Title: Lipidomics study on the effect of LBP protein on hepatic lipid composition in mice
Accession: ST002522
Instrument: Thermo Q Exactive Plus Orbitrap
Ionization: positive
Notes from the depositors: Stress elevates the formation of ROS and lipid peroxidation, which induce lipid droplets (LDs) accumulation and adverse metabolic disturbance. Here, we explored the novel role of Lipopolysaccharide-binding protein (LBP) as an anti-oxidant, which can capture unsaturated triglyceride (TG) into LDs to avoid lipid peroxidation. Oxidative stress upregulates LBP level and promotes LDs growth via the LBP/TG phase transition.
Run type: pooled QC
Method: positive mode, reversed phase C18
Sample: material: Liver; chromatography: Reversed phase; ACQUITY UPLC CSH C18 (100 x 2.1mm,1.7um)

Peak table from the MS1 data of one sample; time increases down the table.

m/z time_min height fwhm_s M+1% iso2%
438.2967 2.37 1.3e7 11 22 4
259.2049 2.37 1.8e6 11 16 -
760.5773 2.37 1.4e6 17 41 -
734.5725 2.37 1.4e6 10 35 -
508.3751 2.41 1.2e7 11 28 -
536.3698 2.41 3.9e6 13 27 6
412.2869 2.41 1.7e6 10 29 -
716.5506 2.41 1.5e6 14 43 12
468.3075 2.43 1.2e7 13 24 4
739.5283 2.43 4.5e6 9 45 15
755.5020 2.43 2.8e6 10 48 19
530.3579 2.43 1.7e6 11 30 -
738.5312 2.43 1.0e6 10 - -
658.3642 2.45 1.1e6 10 41 18
412.4250 2.45 8.7e5 22 - -
620.4087 2.47 6.7e6 15 37 -
464.3127 2.47 4.7e6 12 30 -
446.4194 2.47 4.6e6 11 31 4
642.3905 2.47 4.4e6 11 34 10
672.5248 2.47 2.1e6 18 38 -
651.4420 2.47 2.0e6 15 20 -
534.4506 2.47 1.1e6 13 33 -
429.2257 2.49 1.7e6 9 - -
226.1460 2.49 1.3e6 11 18 -
430.2335 2.51 7.8e6 11 27 6
650.4386 2.53 4.9e6 16 - -
628.4988 2.53 2.1e6 15 35 12
424.3752 2.53 2.1e6 10 25 -
672.4206 2.53 1.4e6 14 43 -
584.4721 2.57 2.3e6 13 36 -
720.6300 2.57 8.7e5 6 41 -
542.3206 2.60 2.8e6 19 29 -
380.3489 2.60 1.3e6 8 25 -
370.4035 2.60 9.4e5 11 27 -
300.2889 2.62 3.3e6 8 22 -
566.3205 2.62 1.9e6 16 28 -
590.3208 2.62 1.7e6 16 31 -
408.2921 2.62 1.3e6 8 29 -
572.3680 2.62 1.0e6 5 32 -
428.3724 2.64 1.7e7 11 28 4
540.4455 2.64 2.0e6 12 34 -
310.0406 2.64 1.3e6 10 - -
308.0427 2.66 2.3e6 15 - -
614.3397 2.66 2.3e6 7 31 -
881.7298 2.66 9.6e5 13 63 -
415.0415 2.68 3.9e6 11 14 53
496.4196 2.68 1.1e6 22 - -
758.5671 2.68 9.3e5 14 - -
524.2968 2.70 1.9e6 12 - -
301.2243 2.70 1.2e6 4 - -
1069.7151 2.72 1.2e7 11 57 16
506.3603 2.72 3.3e6 12 30 -
524.1402 2.72 2.1e6 9 - -
808.0324 2.72 2.0e6 10 82 -
1085.6900 2.72 1.4e6 9 56 -
1328.8881 2.72 1.2e6 6 - -
1067.7062 2.72 1.1e6 11 - -
608.3226 2.72 1.1e6 11 - -
452.3131 2.72 1.1e6 13 - -
523.5984 2.72 8.5e5 9 - -
524.5898 2.74 2.7e6 10 29 -
1070.2168 2.74 2.3e6 9 - -
627.4709 2.74 2.3e6 10 38 -
543.3423 2.74 2.0e6 9 72 -
1593.0766 2.74 1.7e6 7 79 54
805.0240 2.74 1.5e6 5 85 -
527.6053 2.74 9.8e5 11 - -
1066.7061 2.74 9.7e5 5 - -
644.3765 2.74 9.3e5 9 - -
524.1624 2.76 2.0e6 9 - -
354.3355 2.76 1.1e6 13 - -
524.3234 2.78 1.2e7 13 30 -
524.4299 2.78 4.1e6 13 - -
287.2362 2.78 3.0e6 10 24 -
614.3660 2.78 2.5e6 12 33 -
428.3145 2.78 1.9e6 10 34 -
326.3043 2.78 1.2e6 10 - -
1331.8953 2.78 1.1e6 7 - -
454.3880 2.80 5.4e6 7 41 -
582.4239 2.80 2.7e6 8 42 -
301.2272 2.80 1.8e6 8 - -
314.3407 2.80 1.5e6 13 - -
1019.7018 2.82 3.2e6 6 64 -
487.2780 2.82 2.2e6 10 - -
1073.7469 2.82 1.4e6 7 - -
298.3459 2.82 1.1e6 11 - -
572.3671 2.84 5.5e6 8 26 -
370.3670 2.84 4.7e6 11 - -
310.3095 2.84 1.3e6 14 - -
532.3360 2.84 1.0e6 11 - -
588.3422 2.84 9.6e5 6 - -
426.3568 2.84 9.0e5 28 - -
1027.6690 2.86 3.0e6 10 42 -
623.4111 2.86 1.0e6 11 - -
341.3040 2.90 8.5e6 15 26 -
1444.9544 2.90 5.0e6 13 91 34
985.6209 2.90 2.4e6 11 60 -
520.2791 2.90 1.9e6 14 - -
534.2945 2.90 1.5e6 11 - -
583.4435 2.90 1.4e6 11 - -
622.4072 2.90 1.2e6 24 - -
504.3049 2.92 1.4e7 17 31 6
464.3127 2.92 8.1e6 14 25 -
388.2868 2.92 1.5e6 10 - -
285.2205 2.92 9.5e5 10 - -
396.3828 2.94 1.1e6 11 - -
282.2209 2.96 1.7e6 10 27 -
1467.9382 2.96 8.4e5 6 - -
884.6137 2.99 9.6e5 13 49 -
282.2784 3.01 4.6e6 13 21 -
533.2786 3.01 2.4e6 10 26 -
508.3389 3.03 7.1e6 14 28 -
270.3148 3.03 2.0e6 10 - -
530.4042 3.03 1.2e6 11 36 -
382.3455 3.03 1.2e6 10 40 -
989.6548 3.03 1.2e6 13 56 -
372.3460 3.03 1.0e6 8 - -
712.5890 3.03 8.5e5 19 - -
733.5181 3.05 8.4e6 17 - -
690.5321 3.05 5.2e6 11 - -
708.5064 3.05 3.3e6 10 - -
709.5397 3.05 2.2e6 10 44 10
706.5057 3.05 1.7e6 11 - -
437.1925 3.05 1.5e6 28 28 -
678.4695 3.05 1.5e6 14 - -
686.5737 3.05 1.2e6 13 51 -
713.5853 3.05 8.7e5 15 - -
508.3744 3.07 2.2e6 18 30 -
414.3027 3.07 2.1e6 10 27 19
415.2356 3.09 1.4e6 10 23 -
480.3808 3.09 8.4e5 10 28 -
718.5474 3.11 1.0e7 16 23 4
692.5319 3.11 9.1e6 11 25 4
707.5026 3.11 7.5e6 11 - -
716.5478 3.11 5.4e6 17 - -
734.5216 3.11 3.5e6 17 31 11
713.5106 3.11 3.3e6 11 45 11
457.4718 3.11 1.8e6 13 28 -
732.5213 3.11 1.7e6 17 - -
709.5055 3.11 1.0e6 11 - -
424.2814 3.13 1.3e6 12 - -
356.3514 3.18 2.5e6 14 28 -
735.5554 3.20 9.1e5 18 62 -
743.5599 3.22 1.1e7 11 48 12
759.5336 3.22 4.3e6 13 42 17
742.5636 3.22 2.8e6 13 - -
416.3725 3.22 1.2e6 13 25 -
758.5351 3.22 9.3e5 11 - -
670.3086 3.22 8.7e5 13 33 -
739.5263 3.24 2.9e6 11 45 14
441.2515 3.26 2.2e6 9 26 -
765.5418 3.26 1.6e6 9 53 -
302.3045 3.26 1.2e6 53 24 -
688.4537 3.26 1.0e6 12 41 -
510.3910 3.28 1.5e7 9 28 4
504.3050 3.28 1.4e7 13 25 4
344.2609 3.28 9.3e6 9 21 5
568.3385 3.28 8.7e6 14 35 9
532.3727 3.28 6.4e6 14 29 5
480.3079 3.28 4.2e6 10 26 -
521.3429 3.28 3.7e6 13 - -
526.2914 3.28 3.5e6 11 - -
498.3448 3.28 3.0e6 14 17 -
576.3415 3.28 2.8e6 15 33 12
806.5685 3.28 2.3e6 10 38 -
758.5684 3.28 2.3e6 15 48 -
782.5671 3.28 2.2e6 19 48 25
520.2802 3.28 1.6e6 10 24 -
977.6555 3.28 1.4e6 9 51 -
870.5478 3.28 1.4e6 15 48 -
846.5481 3.28 1.3e6 13 48 29
760.5810 3.28 1.2e6 20 - -
810.5988 3.28 1.1e6 12 54 25
379.2810 3.28 1.1e6 10 - -
856.5687 3.28 9.1e5 12 49 23
786.5979 3.28 9.0e5 15 41 28
494.3238 3.28 8.4e5 13 40 -
544.3377 3.30 1.2e7 16 31 -
454.2919 3.30 6.7e6 11 22 4
274.2733 3.30 3.7e6 60 - -
502.2913 3.30 3.0e6 11 27 19
947.6443 3.30 2.1e6 7 57 17
969.7289 3.30 1.7e6 11 68 27
854.5518 3.30 1.6e6 20 41 -
944.7162 3.30 1.3e6 13 - -
356.3149 3.30 1.3e6 7 29 -
536.4066 3.30 1.3e6 9 33 -
852.5355 3.30 1.3e6 38 - -
415.2107 3.30 1.2e6 15 34 -
476.2742 3.30 1.2e6 14 33 -
830.5526 3.30 1.1e6 35 57 -
232.0610 3.30 1.1e6 19 - -
488.3102 3.32 6.6e6 10 24 -
370.2765 3.32 2.4e6 9 27 -
828.5405 3.32 1.5e6 15 46 -
228.1954 3.34 1.9e6 12 16 -
880.7426 3.34 8.4e5 32 - -
943.7132 3.36 1.8e6 13 - -
266.1720 3.36 8.6e5 10 - -
408.3075 3.39 6.2e6 10 25 5
